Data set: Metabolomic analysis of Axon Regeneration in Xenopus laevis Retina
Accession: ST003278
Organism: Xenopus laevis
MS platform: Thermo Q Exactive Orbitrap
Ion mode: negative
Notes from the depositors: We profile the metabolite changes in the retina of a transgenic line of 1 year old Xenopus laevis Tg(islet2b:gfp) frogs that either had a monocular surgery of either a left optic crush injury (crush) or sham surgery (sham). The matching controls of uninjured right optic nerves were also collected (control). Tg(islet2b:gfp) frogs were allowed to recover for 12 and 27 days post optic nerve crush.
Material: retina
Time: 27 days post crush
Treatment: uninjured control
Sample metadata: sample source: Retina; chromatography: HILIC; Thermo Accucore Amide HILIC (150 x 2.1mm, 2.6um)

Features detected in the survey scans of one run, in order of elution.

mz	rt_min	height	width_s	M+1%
789.393	2.82	3.6e3	7	-
68.994	2.84	2.8e4	4	-
112.982	2.84	1.1e4	10	-
789.380	2.87	2.9e3	10	-
433.236	2.89	5.5e3	14	-
173.094	2.89	5.2e3	6	-
311.956	2.89	4.2e3	6	-
261.144	2.89	4.0e3	9	-
220.100	2.89	3.2e3	9	-
337.995	2.89	2.9e3	9	-
258.056	2.89	2.7e3	9	-
145.994	2.89	2.2e3	5	-
191.997	2.89	2.1e3	7	-
233.827	2.91	4.8e3	10	-
255.882	2.91	2.1e3	10	-
171.831	2.93	5.4e3	14	-
142.896	2.94	4.3e4	7	-
135.970	2.94	4.1e4	6	-
345.184	2.94	3.5e4	23	27
129.975	2.94	3.4e4	4	-
146.938	2.94	3.2e4	4	-
224.803	2.94	3.2e4	7	-
172.083	2.94	3.1e4	13	-
172.091	2.94	3.1e4	15	-
316.948	2.94	2.6e4	5	-
185.865	2.94	1.8e4	4	-
132.864	2.94	1.6e4	13	-
114.989	2.94	1.4e4	54	-
126.880	2.94	1.4e4	5	-
392.193	2.94	1.4e4	23	-
263.115	2.94	1.4e4	4	-
267.748	2.94	8.9e3	7	-
387.078	2.94	8.7e3	38	-
219.090	2.94	8.1e3	21	-
238.093	2.94	8.0e3	4	-
105.018	2.94	7.6e3	9	-
126.904	2.94	6.4e3	4	-
498.280	2.94	6.1e3	18	36
220.099	2.94	5.8e3	15	-
163.907	2.94	5.7e3	13	-
156.872	2.94	5.6e3	4	-
197.799	2.94	5.0e3	20	-
217.865	2.94	4.8e3	8	-
182.810	2.94	4.7e3	21	-
131.035	2.94	4.7e3	14	-
179.840	2.94	4.6e3	21	-
181.837	2.94	4.4e3	20	-
419.085	2.94	4.1e3	13	-
208.069	2.94	4.0e3	19	-
172.097	2.94	3.9e3	13	-
141.894	2.94	3.2e3	12	-
286.741	2.94	3.0e3	6	-
159.007	2.94	2.8e3	66	-
68.994	2.96	4.0e4	14	-
344.979	2.96	3.1e4	115	8
194.988	2.96	3.1e4	12	-
178.977	2.96	3.0e4	47	-
187.894	2.96	9.2e3	62	-
362.970	2.96	8.4e3	91	-
209.004	2.96	6.3e3	5	-
130.991	2.96	5.2e3	27	-
181.860	2.96	5.0e3	19	-
308.998	2.96	3.4e3	44	-
167.900	2.96	2.7e3	30	-
197.923	2.98	4.0e3	24	-
102.956	3.00	2.1e4	4	-
135.970	3.01	2.6e4	4	-
118.004	3.01	2.1e4	34	-
92.927	3.01	1.2e4	7	-
118.930	3.01	1.0e4	15	-
98.906	3.01	9.8e3	19	-
445.676	3.01	9.5e3	8	-
208.987	3.01	9.5e3	102	-
339.200	3.01	8.5e3	14	-
88.003	3.01	6.6e3	8	-
195.816	3.01	6.3e3	8	-
297.153	3.01	5.9e3	9	-
326.188	3.01	4.9e3	13	-
518.075	3.01	4.8e3	22	-
247.890	3.01	4.2e3	13	-
167.931	3.01	3.6e3	13	-
243.796	3.01	3.3e3	7	-
428.122	3.01	3.3e3	18	-
387.026	3.01	2.6e3	7	-
405.205	3.01	2.3e3	5	-
536.065	3.01	2.2e3	6	-
87.713	3.03	5.8e3	7	-
161.864	3.03	4.0e3	20	-
287.152	3.05	4.1e3	18	-
209.833	3.07	4.8e4	5	-
176.817	3.07	4.3e4	5	-
336.078	3.07	3.8e4	18	11
191.855	3.07	3.5e4	4	-
214.880	3.07	3.2e4	5	-
309.959	3.07	3.1e4	10	13
182.896	3.07	3.0e4	4	-
218.817	3.07	2.8e4	10	-
220.814	3.07	2.5e4	15	-
328.128	3.07	2.5e4	23	24
185.865	3.07	2.5e4	5	-
118.013	3.07	2.5e4	10	-
298.097	3.07	2.4e4	19	-
235.926	3.07	2.3e4	7	-
219.855	3.07	2.3e4	5	-
270.065	3.07	2.3e4	9	-
105.959	3.07	2.2e4	15	-
232.109	3.07	2.1e4	9	-
258.985	3.07	2.1e4	136	-
231.932	3.07	2.1e4	5	-
222.080	3.07	2.0e4	35	13
284.081	3.07	2.0e4	9	-
250.112	3.07	2.0e4	40	19
260.141	3.07	1.9e4	19	-
314.113	3.07	1.8e4	9	-
300.097	3.07	1.7e4	26	-
246.125	3.07	1.7e4	17	-
469.713	3.07	1.6e4	7	-
249.099	3.07	1.5e4	9	-
215.138	3.07	1.5e4	19	-
259.816	3.07	1.5e4	8	-
231.071	3.07	1.5e4	8	-
321.103	3.07	1.5e4	10	-
157.967	3.07	1.5e4	6	-
121.003	3.07	1.4e4	20	-
467.716	3.07	1.4e4	6	-
277.131	3.07	1.3e4	14	-
128.932	3.07	1.3e4	16	-
159.844	3.07	1.2e4	12	-
141.867	3.07	1.2e4	6	-
104.953	3.07	1.2e4	12	-
257.047	3.07	1.2e4	8	-
130.956	3.07	1.2e4	5	-
265.148	3.07	1.2e4	19	-
140.912	3.07	1.1e4	6	-
287.078	3.07	1.1e4	9	-
208.826	3.07	1.1e4	4	-
209.061	3.07	1.1e4	14	-
210.823	3.07	1.1e4	5	-
138.005	3.07	1.0e4	35	-
249.942	3.07	1.0e4	5	-
429.145	3.07	9.2e3	7	-
181.899	3.07	9.0e3	16	-
238.858	3.07	9.0e3	6	-
368.084	3.07	8.9e3	26	-
326.830	3.07	8.8e3	8	-
318.087	3.07	8.6e3	18	-
408.179	3.07	8.6e3	15	-
108.934	3.07	8.3e3	8	-
275.824	3.07	8.2e3	9	-
225.897	3.07	7.6e3	14	-
236.081	3.07	7.4e3	14	-
117.018	3.07	7.0e3	17	-
107.985	3.07	6.9e3	16	-
213.803	3.07	6.8e3	5	-
131.989	3.07	6.5e3	24	-
143.864	3.07	6.3e3	6	-
336.859	3.07	6.1e3	14	-
124.954	3.07	6.1e3	16	-
87.711	3.07	6.0e3	12	-
267.953	3.07	6.0e3	9	-
264.136	3.07	5.7e3	12	-
117.020	3.07	5.7e3	14	-
465.719	3.07	5.7e3	6	-
115.003	3.07	5.6e3	14	-
309.067	3.07	5.5e3	14	-
100.903	3.07	5.5e3	10	-
250.884	3.07	5.1e3	6	-
145.949	3.07	5.1e3	9	-
486.068	3.07	5.0e3	23	-
192.051	3.07	4.8e3	14	-
156.872	3.07	4.8e3	9	-
316.801	3.07	4.7e3	7	-
300.093	3.07	4.7e3	20	-
245.947	3.07	4.6e3	9	-
230.766	3.07	4.5e3	20	-
179.863	3.07	4.5e3	25	-
254.012	3.07	4.3e3	6	-
296.998	3.07	4.1e3	13	-
149.010	3.07	3.8e3	13	-
253.827	3.07	3.7e3	17	-
409.192	3.07	3.7e3	7	-
240.855	3.07	3.6e3	22	-
91.876	3.07	3.6e3	13	-
256.822	3.07	3.4e3	9	-
215.800	3.07	3.2e3	8	-
240.994	3.07	3.0e3	6	-
109.982	3.07	3.0e3	8	-
174.955	3.07	2.8e3	5	-
186.001	3.08	4.9e4	6	-
172.867	3.08	4.6e4	5	-
189.931	3.08	4.5e4	4	-
142.896	3.08	4.5e4	9	-
139.001	3.08	4.3e4	12	-
135.970	3.08	4.1e4	6	-
178.815	3.08	3.8e4	9	-
146.938	3.08	3.6e4	4	-
129.975	3.08	3.6e4	4	-
316.948	3.08	3.4e4	4	-
200.805	3.08	3.4e4	15	-
164.004	3.08	2.6e4	17	-
179.902	3.08	2.5e4	5	-
298.943	3.08	2.0e4	32	-
384.936	3.08	2.0e4	5	-
258.916	3.08	1.9e4	4	-
196.947	3.08	1.9e4	4	-
126.880	3.08	1.7e4	4	-
126.935	3.08	1.6e4	36	-
325.185	3.08	1.5e4	14	-
332.922	3.08	1.5e4	5	-
169.873	3.08	1.5e4	5	-
236.096	3.08	1.5e4	18	-
264.935	3.08	1.5e4	5	-
311.169	3.08	1.4e4	8	-
188.933	3.08	1.4e4	4	-
162.902	3.08	1.4e4	18	-
222.830	3.08	1.3e4	5	-
238.932	3.08	1.3e4	6	-
204.944	3.08	1.2e4	7	-
159.878	3.08	1.2e4	8	-
157.862	3.08	1.2e4	5	-
224.827	3.08	1.1e4	7	-
119.946	3.08	1.1e4	7	-
177.844	3.08	1.1e4	5	-
170.943	3.08	1.0e4	5	-
216.877	3.08	1.0e4	5	-
452.923	3.08	1.0e4	5	-
163.846	3.08	9.2e3	15	-
146.965	3.08	9.1e3	5	-
145.941	3.08	8.5e3	7	-
300.031	3.08	8.3e3	22	-
150.941	3.08	7.9e3	14	-
212.834	3.08	7.9e3	6	-
215.868	3.08	7.7e3	12	-
159.859	3.08	7.6e3	9	-
171.870	3.08	7.0e3	6	-
272.062	3.08	6.9e3	9	-
146.891	3.08	6.8e3	8	-
174.864	3.08	6.4e3	10	-
161.875	3.08	6.4e3	20	-
161.849	3.08	6.4e3	8	-
438.243	3.08	6.4e3	28	-
210.884	3.08	6.0e3	25	-
232.764	3.08	5.7e3	8	-
306.919	3.08	5.4e3	7	-
100.904	3.08	5.2e3	18	-
269.746	3.08	5.0e3	5	-
194.924	3.08	4.8e3	19	-
211.831	3.08	4.8e3	7	-
265.851	3.08	4.4e3	13	-
252.014	3.08	4.3e3	14	-
374.907	3.08	4.1e3	9	-
121.943	3.08	4.0e3	5	-
217.865	3.08	4.0e3	9	-
159.866	3.08	4.0e3	19	-
313.736	3.08	3.4e3	7	-
87.710	3.08	3.4e3	22	-
234.761	3.08	3.2e3	9	-
138.019	3.08	3.1e3	12	-
308.171	3.08	2.7e3	14	-
102.901	3.08	2.5e3	25	-
144.991	3.10	4.5e4	29	-
194.988	3.10	3.7e4	23	-
262.976	3.10	1.9e4	97	-
177.865	3.10	1.7e4	45	-
228.994	3.10	1.7e4	44	-
144.893	3.10	1.3e4	18	-
182.988	3.10	1.1e4	8	-
172.095	3.10	6.4e3	7	-
273.827	3.10	6.1e3	14	-
419.220	3.10	3.8e3	17	-
172.057	3.10	3.6e3	4	-
141.894	3.10	3.6e3	10	-
144.056	3.10	3.3e3	14	-
178.880	3.12	3.3e4	22	-
294.982	3.12	1.9e4	126	-
312.973	3.12	1.3e4	132	-
158.870	3.12	1.2e4	30	-
180.989	3.12	8.8e3	10	-
214.833	3.12	8.2e3	7	-
139.896	3.12	7.6e3	18	-
224.983	3.12	4.8e3	18	-
218.986	3.12	4.5e3	4	-
87.709	3.12	3.8e3	14	-
91.005	3.14	8.1e3	12	-
171.831	3.14	4.7e3	13	-
296.982	3.14	4.5e3	28	-
162.865	3.14	3.7e3	8	-
197.815	3.17	3.7e3	10	-
257.819	3.19	4.5e4	4	-
248.961	3.19	4.1e4	4	-
439.685	3.19	3.5e4	4	-
137.008	3.19	3.2e4	4	-
135.970	3.19	2.6e4	7	-
153.991	3.19	2.3e4	37	-
107.993	3.19	2.3e4	10	-
316.948	3.19	1.9e4	4	-
129.975	3.19	1.9e4	4	-
443.679	3.19	1.9e4	4	-
437.688	3.19	1.5e4	4	-
352.073	3.19	1.2e4	23	-
170.944	3.19	9.5e3	4	-
195.816	3.19	9.5e3	10	-
195.805	3.19	9.0e3	7	-
203.844	3.19	8.5e3	10	-
179.841	3.19	7.0e3	6	-
162.835	3.19	6.7e3	5	-
436.072	3.19	6.4e3	23	-
789.389	3.19	5.5e3	6	-
265.851	3.19	4.9e3	3	-
245.793	3.19	4.9e3	20	-
413.650	3.19	4.5e3	18	-
167.931	3.19	4.4e3	15	-
131.035	3.19	3.8e3	17	-
233.827	3.19	3.0e3	19	-
299.100	3.19	3.0e3	21	-
123.910	3.19	2.5e3	12	-
206.840	3.19	2.5e3	6	-
296.997	3.19	2.4e3	10	-
178.977	3.20	3.2e4	38	-
139.001	3.20	3.1e4	14	-
172.091	3.20	2.6e4	24	-
418.081	3.20	2.0e4	38	-
105.959	3.20	1.6e4	7	-
156.056	3.20	1.6e4	12	-
110.999	3.20	1.6e4	27	-
594.322	3.20	1.1e4	19	35
432.097	3.20	6.5e3	5	-
512.295	3.20	4.5e3	27	-
163.985	3.20	4.1e3	49	-
468.078	3.20	3.3e3	26	-
323.014	3.20	2.3e3	17	-
286.741	3.20	2.3e3	9	-
113.000	3.22	2.1e3	9	-
169.834	3.24	2.6e3	13	-
142.896	3.26	3.1e4	13	-
197.813	3.26	1.7e4	12	-
245.989	3.26	6.6e3	51	-
171.831	3.26	4.6e3	17	-
172.094	3.26	4.1e3	10	-
156.873	3.26	3.4e3	6	-
411.653	3.26	3.2e3	24	-
141.893	3.26	2.5e3	37	-
240.994	3.26	2.1e3	12	-
172.067	3.26	2.1e3	6	-
186.864	3.26	2.1e3	10	-
199.823	3.26	2.1e3	6	-
178.880	3.27	2.6e4	10	-
248.973	3.27	3.1e3	25	-
226.978	3.29	4.6e3	52	-
230.986	3.29	2.7e3	24	-
288.088	3.31	3.2e3	8	-
293.178	3.33	2.3e3	8	-
107.993	3.34	3.0e4	5	-
93.007	3.34	2.7e4	5	-
439.684	3.36	4.8e4	4	-
172.867	3.36	4.2e4	4	-
155.970	3.36	3.9e4	4	-
443.678	3.36	3.6e4	4	-
137.008	3.36	3.5e4	4	-
135.970	3.36	3.4e4	5	-
166.832	3.36	3.1e4	4	-
316.948	3.36	3.1e4	4	-
146.938	3.36	2.9e4	4	-
172.083	3.36	2.9e4	8	-
259.816	3.36	2.6e4	5	-
197.803	3.36	2.4e4	5	-
129.975	3.36	2.4e4	4	-
214.880	3.36	2.3e4	4	-
224.803	3.36	2.3e4	4	-
219.855	3.36	2.1e4	4	-
126.880	3.36	2.0e4	4	-
241.758	3.36	2.0e4	4	-
300.097	3.36	1.9e4	4	-
469.713	3.36	1.9e4	4	-
182.896	3.36	1.9e4	4	-
195.806	3.36	1.9e4	8	-
467.716	3.36	1.9e4	4	-
170.943	3.36	1.8e4	5	-
118.013	3.36	1.8e4	4	-
179.902	3.36	1.8e4	4	-
185.865	3.36	1.8e4	4	-
231.931	3.36	1.7e4	4	-
243.755	3.36	1.6e4	4	-
384.936	3.36	1.5e4	8	-
445.675	3.36	1.5e4	5	-
321.103	3.36	1.4e4	5	-
157.862	3.36	1.4e4	4	-
105.959	3.36	1.4e4	9	-
159.844	3.36	1.4e4	6	-
140.912	3.36	1.3e4	5	-
136.909	3.36	1.3e4	4	-
177.844	3.36	1.2e4	4	-
119.946	3.36	1.2e4	7	-
164.899	3.36	1.2e4	4	-
169.873	3.36	1.2e4	4	-
248.887	3.36	1.1e4	5	-
258.916	3.36	1.1e4	4	-
471.709	3.36	1.1e4	4	-
181.899	3.36	1.1e4	4	-
222.811	3.36	9.7e3	4	-
